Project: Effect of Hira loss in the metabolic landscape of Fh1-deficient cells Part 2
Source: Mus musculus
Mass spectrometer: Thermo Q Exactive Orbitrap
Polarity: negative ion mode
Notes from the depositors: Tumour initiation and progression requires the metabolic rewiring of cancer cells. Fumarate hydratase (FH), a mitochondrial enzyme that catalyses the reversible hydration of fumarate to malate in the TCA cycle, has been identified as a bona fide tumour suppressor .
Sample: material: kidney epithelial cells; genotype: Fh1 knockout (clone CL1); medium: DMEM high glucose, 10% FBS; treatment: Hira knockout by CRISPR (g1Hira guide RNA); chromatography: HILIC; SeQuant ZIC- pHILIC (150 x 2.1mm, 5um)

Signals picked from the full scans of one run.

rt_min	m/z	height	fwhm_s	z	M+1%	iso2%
11.02	117.019	9.6e5	32	-	-	-
11.02	307.115	5.2e5	10	-	-	-
11.02	293.100	4.3e5	9	-	-	-
11.02	475.112	3.0e5	11	-	-	-
11.02	146.058	2.1e5	6	-	-	-
11.02	146.036	2.1e5	6	-	-	-
11.02	146.094	2.0e5	5	-	-	-
11.02	180.067	1.7e5	22	-	-	-
11.02	248.974	1.5e5	51	-	-	-
11.02	245.971	1.4e5	9	-	-	-
11.02	850.198	1.4e5	10	-	-	-
11.02	155.071	1.4e5	41	-	-	-
11.02	219.186	1.0e5	11	-	-	-
11.04	635.144	9.5e5	22	1	22	8
11.04	188.056	8.2e5	7	-	-	-
11.04	328.059	8.1e5	26	-	-	-
11.04	130.087	4.1e5	83	-	-	-
11.04	158.127	3.7e5	231	-	-	-
11.04	267.073	2.1e5	7	-	-	-
11.04	260.024	2.1e5	9	-	-	-
11.04	187.072	2.0e5	10	-	-	-
11.04	556.165	1.8e5	9	-	-	-
11.04	657.125	1.0e5	6	-	-	-
11.04	85.004	9.7e4	9	-	-	-
11.06	116.080	3.1e5	232	-	-	-
11.06	538.147	2.8e5	6	1	43	-
11.06	232.060	1.4e5	6	-	-	-
11.06	145.123	1.4e5	14	-	-	-
11.06	343.125	9.8e4	14	-	-	-
11.06	518.168	9.6e4	10	-	-	-
11.08	99.045	1.7e5	47	-	-	-
11.08	153.036	1.6e5	12	-	-	-
11.08	554.179	9.5e4	6	-	-	-
11.10	796.228	5.4e5	6	1	33	-
11.10	404.105	1.6e5	6	-	-	-
11.10	95.962	1.5e5	5	-	-	-
11.10	305.928	1.1e5	7	-	-	-
11.12	511.125	1.0e5	7	-	-	-
11.14	174.088	7.5e5	9	-	-	-
11.14	131.083	5.5e5	10	-	-	-
11.14	243.062	3.5e5	10	-	-	-
11.14	329.112	3.3e5	11	-	-	-
11.14	262.070	1.6e5	9	-	-	-
11.14	306.025	1.3e5	4	-	-	-
11.14	344.006	1.1e5	6	-	-	-
11.16	104.035	6.2e5	12	-	-	-
11.16	304.115	3.3e5	10	-	-	-
11.16	695.245	1.4e5	7	-	-	-
11.16	125.900	1.2e5	7	-	-	-
11.16	878.312	9.9e4	5	-	-	-
11.16	357.155	9.4e4	9	-	-	-
11.18	855.276	2.6e5	11	1	42	-
11.18	131.035	2.5e5	81	-	-	-
11.18	244.071	2.2e5	4	-	-	-
11.18	449.108	1.7e5	25	-	-	-
11.18	103.015	1.2e5	46	-	-	-
11.18	153.072	1.0e5	7	-	-	-
11.18	87.020	1.0e5	7	-	-	-
11.18	185.118	9.1e4	47	-	-	-
11.20	242.080	8.8e5	11	-	-	-
11.20	101.024	8.6e5	15	-	-	-
11.20	226.049	7.3e5	14	-	-	-
11.20	74.025	5.7e5	12	-	-	-
11.20	154.027	4.8e5	15	-	-	-
11.20	672.209	3.4e5	12	1	24	-
11.20	890.309	1.9e5	15	-	-	-
11.20	225.065	1.6e5	9	-	-	-
11.20	793.261	1.4e5	6	-	-	-
11.20	411.131	1.3e5	9	-	-	-
11.20	610.192	1.3e5	10	-	-	-
11.20	245.056	1.3e5	11	-	-	-
11.20	137.036	1.1e5	12	-	-	-
11.20	135.030	9.4e4	24	-	-	-
11.22	95.962	1.1e6	12	-	-	-
11.22	124.007	9.1e5	6	-	-	-
11.22	365.125	8.5e5	10	1	14	-
11.22	731.258	5.3e5	10	1	35	-
11.22	218.036	4.6e5	11	-	-	-
11.22	200.069	4.0e5	14	-	-	-
11.22	138.980	2.3e5	14	-	-	-
11.22	166.027	2.1e5	11	-	-	-
11.22	220.033	1.5e5	10	-	-	-
11.22	337.094	1.3e5	9	-	-	-
11.22	209.070	1.2e5	7	-	-	-
11.22	392.137	1.0e5	5	-	-	-
11.22	445.092	9.6e4	7	-	-	-
11.25	382.551	7.7e5	11	2	26	-
11.25	87.009	5.0e5	45	-	-	-
11.25	766.110	4.5e5	12	1	24	7
11.25	160.061	4.5e5	9	-	-	-
11.25	229.059	2.6e5	12	-	-	-
11.25	180.952	1.3e5	14	-	-	-
11.27	524.175	9.4e5	21	1	23	-
11.27	138.020	9.2e5	15	-	-	-
11.27	115.004	6.0e5	11	-	-	-
11.27	291.084	5.6e5	10	1	11	-
11.27	114.020	4.7e5	12	-	-	-
11.27	272.054	2.0e5	9	-	-	-
11.27	96.973	1.6e5	10	-	-	-
11.27	221.150	1.1e5	22	-	-	-
11.27	107.050	1.1e5	45	-	-	-
11.27	133.027	1.0e5	9	-	-	-
11.29	329.031	2.9e5	9	-	-	-
11.29	349.121	2.6e5	25	-	-	-
11.29	315.097	2.5e5	9	-	-	-
11.29	681.229	1.6e5	9	-	-	-
11.29	205.160	1.1e5	91	-	-	-
11.29	404.133	1.1e5	16	-	-	-
11.31	707.242	4.6e5	20	1	30	-
11.31	162.049	3.3e5	21	-	-	-
11.31	83.014	1.2e5	19	-	-	-
11.31	167.035	1.1e5	17	-	-	-
11.31	657.214	1.1e5	12	-	-	-
11.31	211.134	1.1e5	34	-	-	-
11.31	94.030	9.3e4	11	-	-	-
11.33	474.147	1.2e6	11	1	21	6
11.33	423.031	3.1e5	19	-	-	-
11.33	213.017	1.7e5	10	-	-	-
11.33	125.097	1.4e5	73	-	-	-
11.33	219.164	1.2e5	37	-	-	-
11.33	95.014	9.5e4	22	-	-	-
11.35	78.959	1.1e6	5	-	-	-
11.35	113.025	3.1e5	51	-	-	-
11.35	456.105	1.4e5	10	-	-	-
11.35	209.013	1.1e5	10	-	-	-
11.37	305.045	8.0e5	5	-	-	-
11.37	118.051	7.0e5	50	-	-	-
11.37	377.086	6.1e5	5	-	-	-
11.37	183.082	6.1e5	5	-	-	-
11.37	343.091	5.4e5	9	1	9	-
11.37	127.051	3.4e5	5	-	-	-
11.37	221.067	2.2e5	25	-	-	-
11.37	487.179	2.1e5	4	-	-	-
11.37	144.030	1.8e5	6	-	-	-
11.37	379.083	1.7e5	5	-	-	-
11.37	387.115	1.3e5	20	-	-	-
11.37	307.115	1.3e5	6	-	-	-
11.37	468.130	1.3e5	11	-	-	-
11.37	215.056	1.1e5	26	-	-	-
11.37	126.020	1.1e5	9	-	-	-
11.39	101.024	1.0e6	14	1	6	-
11.39	174.041	8.9e5	9	-	-	-
11.39	73.030	7.4e5	32	-	-	-
11.39	143.035	5.6e5	25	1	9	-
11.39	115.040	5.5e5	230	-	-	-
11.39	615.155	4.2e5	9	1	25	-
11.39	97.030	2.7e5	24	-	-	-
11.39	580.123	2.6e5	9	-	-	-
11.39	71.014	2.0e5	25	-	-	-
11.39	196.073	1.5e5	9	-	-	-
11.41	74.025	4.5e5	11	-	-	-
11.41	283.105	2.1e5	10	-	-	-
11.41	796.228	1.3e5	15	1	42	67
11.41	446.116	9.9e4	11	-	-	-
11.43	404.105	5.5e5	13	1	16	-
11.43	683.226	3.7e5	11	1	33	-
11.43	831.261	2.5e5	14	1	26	-
11.43	334.126	1.6e5	10	-	-	-
11.43	866.293	1.6e5	12	-	-	-
11.43	189.041	1.0e5	15	-	-	-
11.45	243.049	2.5e5	14	-	-	-
11.45	439.086	1.4e5	11	-	-	-
11.45	670.176	1.3e5	14	-	-	-
11.45	546.158	1.2e5	11	-	-	-
11.45	552.197	1.1e5	13	-	-	-
11.47	217.083	8.9e5	9	1	12	4
11.47	613.162	1.7e5	25	-	-	-
11.49	382.101	9.2e5	10	1	15	-
11.49	84.009	7.0e5	102	-	-	-
11.49	614.125	1.1e5	10	-	-	-
11.52	247.094	8.1e5	10	1	9	-
11.52	532.135	5.5e5	10	1	23	-
11.52	173.009	3.7e5	9	-	-	-
11.54	397.130	1.1e5	13	-	-	-
11.54	219.167	1.0e5	37	-	-	-
11.54	239.129	9.9e4	54	-	-	-
11.56	363.099	4.8e5	14	1	12	-
11.56	269.089	3.6e5	9	-	-	-
11.56	148.044	1.3e5	20	-	-	-
11.58	224.024	3.4e5	10	-	-	-
11.58	243.028	2.2e5	9	-	-	-
11.58	156.030	1.5e5	11	-	-	-
11.58	146.028	1.4e5	15	-	-	-
11.60	280.104	3.7e5	15	-	-	-
11.60	513.123	3.0e5	12	-	-	-
11.60	500.073	1.4e5	10	-	-	-
11.60	381.043	1.2e5	6	-	-	-
11.62	487.100	4.8e5	9	1	19	-
11.62	354.073	2.6e5	11	-	-	-
11.62	192.988	2.1e5	7	-	-	-
11.62	452.118	1.5e5	7	-	-	-
11.62	661.157	1.3e5	9	-	-	-
11.62	375.081	1.1e5	6	-	-	-
11.62	192.014	9.3e4	14	-	-	-
11.64	352.997	4.9e5	10	-	-	-
11.64	291.084	3.4e5	6	-	-	-
11.64	354.994	2.5e5	11	1	30	73
11.64	409.139	1.3e5	7	-	-	-
11.66	270.932	1.0e5	6	-	-	-
11.68	248.984	9.1e5	7	-	-	-
11.68	87.009	7.5e5	20	-	-	-
11.68	166.015	3.4e5	7	-	-	-
11.68	122.025	2.6e5	11	-	-	-
11.68	370.082	2.4e5	6	-	-	-
11.68	326.125	1.1e5	10	-	-	-
11.68	157.014	1.0e5	6	-	-	-
11.68	264.161	9.4e4	47	-	-	-
11.70	212.963	2.0e5	6	-	-	-
11.70	373.052	1.7e5	6	-	-	-
11.70	78.919	1.6e5	12	-	-	-
11.70	630.113	1.2e5	10	-	-	-
11.70	159.077	9.2e4	6	-	-	-
11.72	417.189	6.0e5	7	1	29	-
11.72	102.056	5.9e5	30	-	-	-
11.72	558.065	5.6e5	12	1	14	-
11.72	253.050	4.3e5	6	-	-	-
11.72	179.047	3.2e5	9	-	-	-
11.72	214.049	2.3e5	6	-	-	-
11.72	188.093	2.3e5	7	-	-	-
11.72	401.006	2.1e5	7	-	-	-
11.72	360.141	2.0e5	9	-	-	-
11.72	468.130	1.6e5	6	-	-	-
11.72	241.031	1.5e5	10	-	-	-
11.72	219.036	1.4e5	9	-	-	-
11.72	539.147	1.3e5	6	-	-	-
11.72	517.165	1.2e5	15	-	-	-
11.72	334.126	1.1e5	7	-	-	-
11.72	288.066	1.1e5	9	-	-	-
11.72	441.103	1.1e5	6	-	-	-
11.72	242.104	1.0e5	7	-	-	-
11.72	244.119	9.7e4	9	-	-	-
11.72	136.044	9.3e4	9	-	-	-
11.74	249.055	8.8e5	9	-	-	-
11.74	201.038	8.7e5	11	1	7	-
11.74	349.162	8.1e5	9	1	16	-
11.74	154.062	7.4e5	7	-	-	-
11.74	124.007	7.4e5	6	-	-	-
11.74	325.125	4.8e5	7	-	-	-
11.74	242.052	4.5e5	9	-	-	-
11.74	117.014	3.9e5	10	-	-	-
11.74	91.040	3.5e5	319	-	-	-
11.74	349.108	2.1e5	9	-	-	-
11.74	298.114	2.0e5	7	-	-	-
11.74	238.128	1.9e5	36	-	-	-
11.74	273.157	1.9e5	5	-	-	-
11.74	80.917	1.8e5	10	-	-	-
11.74	282.034	1.6e5	6	-	-	-
11.74	111.009	1.6e5	36	-	-	-
11.74	350.041	1.5e5	14	-	-	-
11.74	95.976	1.4e5	10	-	-	-
11.74	564.168	1.3e5	6	-	-	-
11.74	347.121	1.1e5	7	-	-	-
11.76	346.056	9.7e5	19	1	12	-
11.76	332.599	9.0e5	5	-	-	-
11.76	239.077	8.6e5	9	-	-	-
11.76	258.982	7.9e5	10	-	-	-
11.76	283.030	6.8e5	7	-	-	-
11.76	260.980	6.6e5	11	-	-	-
11.76	547.169	6.5e5	7	1	19	-
11.76	225.062	5.9e5	9	-	-	-
11.76	74.025	3.9e5	5	-	-	-
11.76	284.099	3.8e5	6	-	-	-
11.76	171.041	3.5e5	10	-	-	-
11.76	390.145	3.5e5	9	-	-	-
11.76	374.157	2.8e5	7	-	-	-
11.76	242.566	2.6e5	5	-	-	-
11.76	139.007	2.5e5	16	-	-	-
11.76	299.015	2.2e5	11	-	-	-
11.76	205.052	2.2e5	6	-	-	-
11.76	204.051	1.9e5	6	-	-	-
11.76	511.125	1.8e5	24	-	-	-
11.76	76.521	1.6e5	9	-	-	-
11.76	546.173	1.6e5	5	-	-	-
11.76	247.049	1.6e5	12	-	-	-
11.76	333.060	1.6e5	10	-	-	-
11.76	245.028	1.5e5	11	-	-	-
11.76	265.148	1.5e5	14	-	-	-
11.76	211.001	1.4e5	10	-	-	-
11.76	219.049	1.3e5	9	-	-	-
11.76	228.049	1.3e5	7	-	-	-
11.76	419.087	1.2e5	7	-	-	-
11.76	304.115	1.2e5	7	-	-	-
11.76	331.072	1.2e5	9	-	-	-
11.76	403.084	1.2e5	6	-	-	-
11.76	260.136	1.1e5	6	-	-	-
11.79	274.105	1.2e6	7	1	15	-
11.79	300.049	1.1e6	9	1	5	-
11.79	85.030	5.9e5	75	-	-	-
11.79	125.024	4.9e5	9	-	-	-
11.79	141.019	3.5e5	9	-	-	-
11.79	78.958	3.3e5	10	-	-	-
11.79	362.123	3.2e5	12	-	-	-
11.79	484.099	2.9e5	6	-	-	-
11.79	246.017	2.8e5	10	-	-	-
11.79	159.030	2.2e5	9	-	-	-
11.79	722.250	2.2e5	6	-	-	-
11.79	381.102	1.9e5	9	-	-	-
11.79	245.033	1.7e5	7	-	-	-
11.79	333.100	1.6e5	6	-	-	-
11.79	189.052	1.6e5	10	-	-	-
11.79	542.186	1.5e5	7	-	-	-
11.79	261.008	1.4e5	9	-	-	-
11.79	337.056	1.4e5	5	-	-	-
11.79	235.014	1.3e5	11	-	-	-
11.79	439.086	1.2e5	5	-	-	-
11.79	139.001	1.2e5	5	-	-	-
11.79	479.079	1.1e5	7	-	-	-
11.81	408.078	9.1e5	6	2	33	-
11.81	133.014	5.7e5	10	-	-	-
11.81	183.974	5.2e5	7	-	-	-
11.81	174.947	4.6e5	9	-	-	-
11.81	263.039	4.3e5	9	-	-	-
11.81	228.957	3.6e5	6	-	-	-
11.81	260.089	3.1e5	6	-	-	-
11.81	551.100	3.0e5	5	-	-	-
11.81	617.061	2.4e5	5	2	83	-
11.81	811.123	2.4e5	7	-	-	-
11.81	404.054	2.3e5	16	-	-	-
11.81	103.040	2.0e5	17	-	-	-
11.81	185.057	1.9e5	6	-	-	-
11.81	177.041	1.6e5	14	-	-	-
11.81	172.025	1.5e5	19	-	-	-
11.81	511.106	1.5e5	7	-	-	-
11.81	232.130	1.2e5	6	-	-	-
11.83	129.019	9.7e5	10	-	-	-
11.83	394.067	5.5e5	6	-	-	-
11.83	259.023	4.4e5	6	-	-	-
11.83	335.080	2.2e5	7	-	-	-
11.83	367.065	1.7e5	6	-	-	-
11.83	117.033	1.6e5	7	-	-	-
11.85	357.000	1.0e6	5	-	-	-
11.85	266.968	7.5e5	5	-	-	-
11.85	201.017	6.3e5	6	-	-	-
11.85	493.027	5.7e5	6	-	-	-
11.85	483.043	5.5e5	5	-	-	-
11.85	87.009	5.0e5	6	-	-	-
11.85	363.034	4.6e5	6	-	-	-
11.85	412.074	4.3e5	7	-	-	-
11.85	628.559	1.8e5	6	-	-	-
11.85	407.123	1.6e5	5	-	-	-
11.85	360.017	1.5e5	5	-	-	-
11.85	117.056	1.4e5	29	-	-	-
11.85	154.975	1.4e5	6	-	-	-
11.85	326.935	1.2e5	4	-	-	-
11.85	644.030	1.1e5	5	-	-	-
11.85	808.121	1.0e5	5	-	-	-
11.85	95.980	9.1e4	20	-	-	-
11.87	398.956	8.9e5	6	-	-	-
11.87	508.987	6.1e5	5	-	-	-
11.87	266.958	3.4e5	6	-	-	-
11.87	74.025	3.4e5	24	-	-	-
11.87	380.027	2.5e5	6	-	-	-
11.87	371.015	2.4e5	5	-	-	-
11.87	317.028	2.2e5	5	-	-	-
11.87	421.117	1.6e5	10	-	-	-
11.87	380.945	1.5e5	5	-	-	-
11.87	401.016	1.2e5	7	-	-	-
11.89	268.916	1.1e6	7	-	-	-
11.89	183.082	4.8e5	5	-	-	-
11.89	776.074	4.0e5	6	1	27	-
11.89	194.906	3.8e5	6	-	-	-
11.89	517.113	3.2e5	11	-	-	-
11.89	180.066	2.2e5	9	-	-	-
11.89	196.895	1.1e5	4	-	-	-
11.89	135.971	1.0e5	5	-	-	-
11.91	817.111	6.0e5	7	1	25	-
11.91	103.004	4.2e5	10	-	-	-
11.91	151.522	3.7e5	10	-	-	-
11.91	839.093	3.6e5	9	1	29	-
11.91	421.065	3.2e5	7	-	-	-
11.91	192.018	3.1e5	10	-	-	-
11.91	684.053	2.2e5	9	-	-	-
11.91	243.028	1.9e5	10	-	-	-
11.91	789.141	1.7e5	11	1	44	-
11.91	232.011	1.6e5	10	-	-	-
11.91	158.925	1.3e5	10	-	-	-
11.91	71.014	1.2e5	20	-	-	-
11.91	120.981	1.2e5	7	-	-	-
11.91	605.669	1.1e5	6	-	-	-
11.93	87.009	4.8e5	9	-	-	-
11.93	173.082	1.1e5	6	-	-	-
11.93	404.188	9.4e4	15	-	-	-
11.93	121.051	9.4e4	19	-	-	-
11.93	139.023	9.2e4	21	-	-	-
11.95	606.228	1.5e5	7	-	-	-
11.95	144.067	1.2e5	21	-	-	-
11.97	322.045	2.1e5	12	-	-	-
11.97	194.997	1.9e5	9	-	-	-
11.97	726.033	1.4e5	10	-	-	-
11.97	817.162	1.1e5	11	-	-	-
11.97	650.040	1.1e5	16	-	-	-
11.99	315.013	1.9e5	9	-	-	-
11.99	221.150	9.5e4	15	-	-	-
12.01	399.010	4.3e5	7	-	-	-
12.01	709.176	1.9e5	10	1	32	-
12.01	258.982	1.4e5	9	-	-	-
12.01	635.122	9.8e4	6	-	-	-
12.03	536.096	4.8e5	6	1	18	-
12.03	80.965	3.3e5	6	-	-	-
12.03	375.034	3.2e5	6	-	-	-
